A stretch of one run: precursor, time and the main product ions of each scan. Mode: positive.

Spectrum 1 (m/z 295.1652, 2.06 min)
80.9486 9
90.9771 264
158.9640 50
159.1430 9
161.1073 232
198.8369 8
208.8835 26
209.8851 12
225.9153 51
226.8933 12
226.9518 11
233.7478 8
253.8812 26
253.9087 11
271.8441 27
295.1650 999

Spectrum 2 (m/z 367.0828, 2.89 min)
90.9769 35
201.0760 41
211.9880 42
214.0012 33
220.9851 47
222.7404 31
227.9824 87
239.9815 65
254.8675 62
255.0069 48
267.0064 79
268.0509 41
280.0511 38
282.0296 374
283.0013 132
285.8750 125
286.0247 88
298.0612 54
300.0404 93
312.0404 192
315.8855 125
325.8699 48
326.0553 556
343.8807 163
344.0663 999
350.1369 33
357.3341 33

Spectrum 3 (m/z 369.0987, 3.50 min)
90.9771 71
210.0086 108
226.0032 99
228.0193 50
253.9983 999
272.0089 122
328.0719 75
346.0821 56

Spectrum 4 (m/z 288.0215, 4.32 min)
130.0653 137
131.0686 105
220.0344 999

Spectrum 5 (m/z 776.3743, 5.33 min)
216.0308 48
221.8718 54
449.8239 56
776.3758 999

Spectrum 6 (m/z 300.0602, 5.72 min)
189.0172 39
190.0199 41
197.8910 156
205.0302 41
206.0341 111
207.0277 51
207.8772 40
208.0313 72
215.9010 87
219.0429 191
220.0501 256
221.0397 184
222.0459 206
225.8866 43
233.0624 42
234.0660 484
235.0763 167
235.8700 98
235.9127 45
236.0438 143
236.0640 412
237.0388 47
237.0700 143
237.1841 39
238.0416 213
251.0699 164
252.0026 76
252.0619 34
253.0636 149
253.8808 269
267.0260 32
270.0132 68
276.8961 135
283.1764 40
285.0356 44
300.0603 999

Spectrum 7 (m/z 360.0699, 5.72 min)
288.9962 111
304.0197 121
319.0430 999

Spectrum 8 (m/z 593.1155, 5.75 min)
187.0214 32
205.0309 50
218.0397 70
219.0476 205
233.0630 366
234.0709 165
235.0423 158
250.0658 164
282.0376 32
297.0612 999

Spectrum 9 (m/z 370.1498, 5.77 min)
211.2696 38
219.0477 213
233.0630 318
234.0709 143
235.0419 115
250.0654 183
270.8452 33
282.0379 44
297.0290 68
297.0612 999
297.0946 50

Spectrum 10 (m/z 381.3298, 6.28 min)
123.8325 11
129.0482 129
131.0266 32
145.0428 136
185.8862 13
305.3726 33
328.8591 12
347.2883 32
363.3195 71
365.2983 33
381.3293 999

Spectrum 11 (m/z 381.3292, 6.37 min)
95.0164 7
113.0169 13
119.0780 7
129.0480 120
131.0271 17
131.9263 7
145.0427 139
311.8246 7
347.2877 21
363.3200 55
365.2986 32
381.3293 999

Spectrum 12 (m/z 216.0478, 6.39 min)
92.9004 11
92.9049 7
133.9297 108
151.9395 200
169.9500 18
174.9554 44
201.0242 141
216.0477 999

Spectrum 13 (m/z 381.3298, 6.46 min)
95.0165 6
113.0170 10
129.0480 132
131.0271 18
143.1538 6
145.0428 178
157.1660 5
314.1147 9
340.0935 11
345.2700 7
347.2867 21
363.3189 74
365.2976 39
381.3294 999

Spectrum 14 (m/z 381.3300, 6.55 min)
95.0168 7
113.0165 12
129.0480 122
131.0272 20
145.0429 164
147.0226 9
212.1719 7
323.1591 13
345.2737 7
347.2859 22
363.3190 60
365.2986 32
381.3295 999

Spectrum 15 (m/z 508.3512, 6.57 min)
89.1077 37
183.1383 78
238.1100 219
239.1178 577
281.1648 999
295.1437 47
307.1434 40
337.1913 272
463.2951 253

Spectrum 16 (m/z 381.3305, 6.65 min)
87.9103 11
121.9562 12
129.0482 149
131.0269 25
145.0428 181
147.0224 13
258.7709 12
302.2191 16
305.3384 18
305.3704 31
311.1546 20
313.1716 13
347.2882 21
363.3200 70
365.2954 32
381.3296 999

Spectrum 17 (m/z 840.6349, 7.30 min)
85.1017 104
149.0233 999
167.0338 220
307.1895 34

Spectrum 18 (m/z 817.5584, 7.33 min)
189.0153 44
329.1722 124
371.2190 527
469.3286 999

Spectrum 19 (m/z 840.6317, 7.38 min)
85.1018 66
149.0234 999
167.0338 263
305.3016 90
305.3307 100
305.3593 92
317.3854 55
654.9897 58
774.1365 52

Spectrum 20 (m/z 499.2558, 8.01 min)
80.9484 999
82.9455 111
90.9770 108
158.9642 130
226.9519 163
259.0165 34
266.7741 41
299.3635 37
305.3391 76
305.3665 73
439.2795 89
441.2975 837

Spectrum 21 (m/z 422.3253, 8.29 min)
85.1017 662
86.1050 441
87.1084 77
127.1486 36
128.1514 36
149.0234 821
150.0267 999
151.0283 893
152.0311 320
168.0375 33
169.0392 35

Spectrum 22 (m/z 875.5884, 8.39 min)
79.9733 47
204.9121 50
223.1165 42
305.3311 67
305.3583 87
344.9907 49
402.4693 52
442.3001 127
443.3026 54
455.3117 81
456.3161 146
457.2694 999
848.3582 51

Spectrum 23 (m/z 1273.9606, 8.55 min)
85.1018 148
127.1481 36
149.0234 999
150.0269 120
275.1641 81
419.3151 77
420.3181 36

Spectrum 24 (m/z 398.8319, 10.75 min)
83.0093 31
90.9771 999
183.2024 31
194.9352 47
267.0812 36
277.9385 33
305.3395 32
330.8471 59

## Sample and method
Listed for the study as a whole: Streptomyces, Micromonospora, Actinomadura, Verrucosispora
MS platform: Q Exactive
Time: 7 days
Method: Q Exactive, C18, positive mode
Medium: medium A1
Material: bacterial culture crude extract
Extract: ethyl acetate
Strain: PTE-074
Dataset: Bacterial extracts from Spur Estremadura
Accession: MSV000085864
